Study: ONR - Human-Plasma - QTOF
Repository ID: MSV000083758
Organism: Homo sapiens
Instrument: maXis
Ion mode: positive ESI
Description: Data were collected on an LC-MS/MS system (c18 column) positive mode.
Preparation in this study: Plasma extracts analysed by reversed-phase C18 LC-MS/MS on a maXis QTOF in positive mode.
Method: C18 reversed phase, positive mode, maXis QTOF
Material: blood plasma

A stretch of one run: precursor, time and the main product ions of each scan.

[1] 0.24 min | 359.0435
(269.0487) 100
(359.0438) 57
(301.0387) 39
(199.9907) 32
(204.0244) 28
(255.0331) 24
(132.0028) 23
(257.0480) 17
(146.0193) 11
(270.0522) 8
(112.8956) 7
(178.0084) 7
(226.0057) 7
(243.0328) 6
(287.0595) 6
(126.9743) 6
(271.0623) 6
(160.0340) 5
(315.0532) 5
(241.0169) 5
(189.0599) 4
(283.0276) 4

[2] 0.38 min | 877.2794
(293.0981) 100
(160.0608) 16
(294.1011) 15

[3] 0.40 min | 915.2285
(331.0468) 100
(623.1354) 68
(624.1380) 20
(349.0549) 17
(332.0498) 13
(315.0792) 9
(337.0605) 7
(293.1000) 7
(333.0498) 5
(305.0647) 4

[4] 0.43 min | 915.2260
(331.0459) 100
(623.1357) 61
(315.0809) 21
(349.0552) 15
(624.1384) 14
(332.0513) 11
(293.0982) 10
(337.0614) 8
(287.0587) 5

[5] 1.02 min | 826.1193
(622.0278) 100
(188.0702) 31
(205.0974) 13
(623.0345) 11
(249.0598) 6
(189.0760) 4

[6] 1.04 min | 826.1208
(622.0310) 100
(188.0708) 36
(623.0308) 16
(205.0970) 12
(249.0599) 5
(203.0516) 5
(189.0743) 4

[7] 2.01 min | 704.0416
(644.0086) 100
(645.0137) 22
(685.9698) 5
(528.9976) 4

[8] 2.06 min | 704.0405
(644.0102) 100
(645.0145) 15
(516.1764) 9
(602.0179) 7
(135.0002) 5

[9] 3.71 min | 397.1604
(397.1602) 100
(361.1848) 6
(362.1859) 2
(115.9616) 1
(185.0763) 1

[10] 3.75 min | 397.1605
(397.1600) 100
(361.1824) 10
(259.1146) 1
(331.1722) 1
(362.1950) 1

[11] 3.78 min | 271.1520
(271.1524) 100
(171.0345) 11

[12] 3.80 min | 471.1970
(471.1985) 100
(435.2197) 12
(110.0708) 4
(195.0865) 3

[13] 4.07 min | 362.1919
(362.1929) 100
(227.0625) 27
(249.0457) 27
(233.0729) 25

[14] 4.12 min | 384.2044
(384.2034) 100
(188.9163) 4

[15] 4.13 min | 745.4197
(745.4208) 100
(745.2128) 1

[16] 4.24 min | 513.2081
(513.2072) 100
(510.3080) 9
(477.2348) 6
(184.0761) 5
(511.3089) 3
(478.2382) 3
(300.1333) 2
(129.1013) 2

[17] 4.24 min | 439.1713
(439.1694) 100
(233.0775) 64
(403.1966) 11
(276.1957) 4
(162.9189) 3
(234.0829) 3

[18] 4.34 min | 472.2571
(472.2578) 100
(469.2476) 7
(469.7456) 5
(290.2162) 4
(185.0765) 2
(233.0712) 2
(120.0800) 1

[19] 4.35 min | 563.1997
(563.1987) 100
(527.2205) 11
(529.2217) 2
(389.2302) 2
(491.2514) 2
(528.2261) 2
(345.1871) 2

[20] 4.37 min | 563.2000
(563.1989) 100
(527.2256) 10
(529.2179) 4
(528.2249) 4
(345.1905) 3
(561.2929) 1
(113.0212) 1

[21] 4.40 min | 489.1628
(489.1631) 100
(453.1869) 8
(455.1853) 4
(454.1941) 3
(395.0093) 2
(417.1945) 2
(271.1531) 1
(355.0441) 1

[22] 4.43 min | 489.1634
(489.1619) 100
(453.1829) 11
(385.0494) 9
(355.0462) 8
(271.1088) 5
(455.1890) 5
(311.0847) 3

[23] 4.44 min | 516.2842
(516.2812) 100
(342.1114) 6
(477.1743) 4
(495.1926) 4
(385.0530) 3
(513.7832) 3
(120.0810) 3
(355.0417) 3
(162.0907) 3
(333.0552) 3
(295.1590) 3
(133.0887) 3
(513.2651) 3

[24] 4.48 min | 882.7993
(373.2101) 100
(136.0752) 67
(676.3797) 57
(789.4647) 54
(233.1303) 47
(687.3684) 47
(786.4344) 45
(487.2526) 43
(226.1554) 41
(223.1096) 36
(857.4705) 35
(677.3818) 35
(588.2958) 34
(451.7793) 34
(495.2912) 33
(348.1567) 32
(790.4626) 31
(330.1454) 29
(261.1241) 27
(486.2834) 27
(86.0964) 27
(129.1017) 26
(829.4095) 25
(338.6935) 23
(395.2345) 21
(828.9091) 21
(488.2550) 20
(374.2129) 19

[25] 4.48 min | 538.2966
(538.2966) 100
(136.0751) 4
(133.0838) 3
(393.2321) 3
(477.1709) 3
(403.2133) 3

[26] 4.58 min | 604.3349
(604.3364) 100
(144.0740) 6
(135.0035) 5
(601.8255) 5
(277.0927) 4

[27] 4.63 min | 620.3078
(540.0053) 100
(477.9886) 41
(558.0167) 34
(475.9938) 25
(393.9720) 22
(455.9879) 17
(413.9771) 14
(415.9740) 14
(541.0075) 13
(331.9552) 8
(351.9583) 8
(289.9459) 6
(457.9842) 6
(559.0202) 5
(478.9790) 5
(353.9555) 5
(311.9513) 4
(333.9493) 4
(373.9640) 4

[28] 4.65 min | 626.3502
(623.0323) 100
(624.0331) 31
(541.0070) 13

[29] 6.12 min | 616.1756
(616.1780) 100
(557.1638) 31
(558.1676) 11
(614.1835) 6
(559.1635) 2
(555.1711) 2
(539.9948) 2
(558.0130) 2
(475.9905) 2
(498.1442) 1

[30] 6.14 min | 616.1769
(616.1765) 100
(557.1641) 34
(558.1671) 13
(614.1812) 6
(555.1676) 3
(559.1710) 2
(498.1527) 2

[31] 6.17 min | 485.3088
(485.3080) 100
(483.2913) 12
(187.0554) 3

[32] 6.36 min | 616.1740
(616.1771) 100
(614.1657) 49
(572.1506) 45
(557.1620) 40
(540.0049) 21
(573.1549) 19
(558.0192) 14
(558.1667) 13
(586.1674) 11
(528.1622) 10
(475.9940) 8
(555.1495) 5
(574.1633) 5
(498.1513) 5
(554.1442) 4
(478.0044) 4
(413.9762) 4
(559.1767) 3
(527.1553) 3

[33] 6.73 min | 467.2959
(467.2980) 100
(465.2816) 11

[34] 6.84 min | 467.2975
(467.2971) 100
(465.2869) 15
(159.1175) 3

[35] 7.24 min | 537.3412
(537.3387) 100
(184.0729) 2

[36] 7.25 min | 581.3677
(184.0739) 100
(581.3643) 69
(86.0983) 7
(80.9493) 5
(140.0644) 4

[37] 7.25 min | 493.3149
(493.3142) 100
(184.0796) 5
(317.2074) 3

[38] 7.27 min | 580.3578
(184.0728) 100
(580.3541) 12
(185.0739) 4
(86.0968) 4

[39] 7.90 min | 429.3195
(429.3181) 100
(311.2943) 12
(158.9628) 4
(184.0719) 4

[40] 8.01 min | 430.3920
(311.2950) 100
(312.2971) 24
(430.3881) 11

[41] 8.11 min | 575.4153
(575.4102) 100
(573.3752) 4

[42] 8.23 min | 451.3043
(451.3024) 100
(449.2869) 13
(415.3165) 10
(397.3073) 8
(449.3233) 7
(140.0698) 5
(209.0762) 5
(416.3296) 5
(289.2123) 5
(135.1170) 5
(289.2598) 5
(413.3447) 5
(95.0858) 4
(387.3271) 4
(417.3335) 4
(399.3297) 4
(449.1903) 4
(159.1133) 4

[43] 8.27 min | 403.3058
(311.2960) 100
(312.2974) 28
(400.3138) 13
(129.0548) 8
(313.3042) 7
(184.0717) 5
(401.3153) 5
(283.2671) 4

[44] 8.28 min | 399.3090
(311.2951) 100
(399.3084) 92
(312.2986) 18
(115.9615) 4
(80.9478) 4

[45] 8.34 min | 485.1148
(375.1731) 100
(319.1105) 87
(263.0486) 45
(376.1771) 22
(153.1284) 16
(431.2332) 14
(451.3100) 11
(95.0854) 9
(135.1154) 9
(320.1129) 8
(209.0845) 5
(343.2199) 5
(337.1198) 5
(183.1740) 4

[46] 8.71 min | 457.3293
(457.3314) 100
(184.8868) 10
(109.0998) 8
(377.3436) 8
(403.3537) 7
(123.1184) 7
(161.1297) 6
(404.3639) 5
(171.1367) 5
(401.3350) 5

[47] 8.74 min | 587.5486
(587.5481) 100
(519.2629) 6
(229.1438) 5
(545.3022) 4
(161.0908) 4

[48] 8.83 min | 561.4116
(561.4122) 100
(559.4011) 24
(282.2821) 12
(310.3149) 8
(281.2991) 5
(339.2523) 4
(184.8861) 4

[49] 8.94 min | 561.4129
(561.4119) 100
(559.4127) 10
(302.2143) 7
(301.2119) 6
(543.4023) 3
(282.2780) 3
(310.3094) 2
(281.1733) 2
(337.2354) 1
(303.2181) 1
(339.2539) 1
(283.1879) 1
(559.5173) 1
(558.3889) 1
(544.3997) 1
(299.3013) 1
(327.3358) 1

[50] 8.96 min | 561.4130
(561.4109) 100
(559.4124) 19
(559.1300) 16
(283.1891) 15
(282.2798) 15
(339.2518) 10
(310.3096) 10
(281.1758) 6
(299.3040) 4
(558.3922) 3
(184.8935) 3
(327.3412) 3
(80.9482) 3

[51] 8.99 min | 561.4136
(559.1299) 100
(561.4127) 49
(559.4011) 19
(282.2806) 17
(310.3106) 12
(281.1731) 11
(281.2925) 7
(339.2509) 4
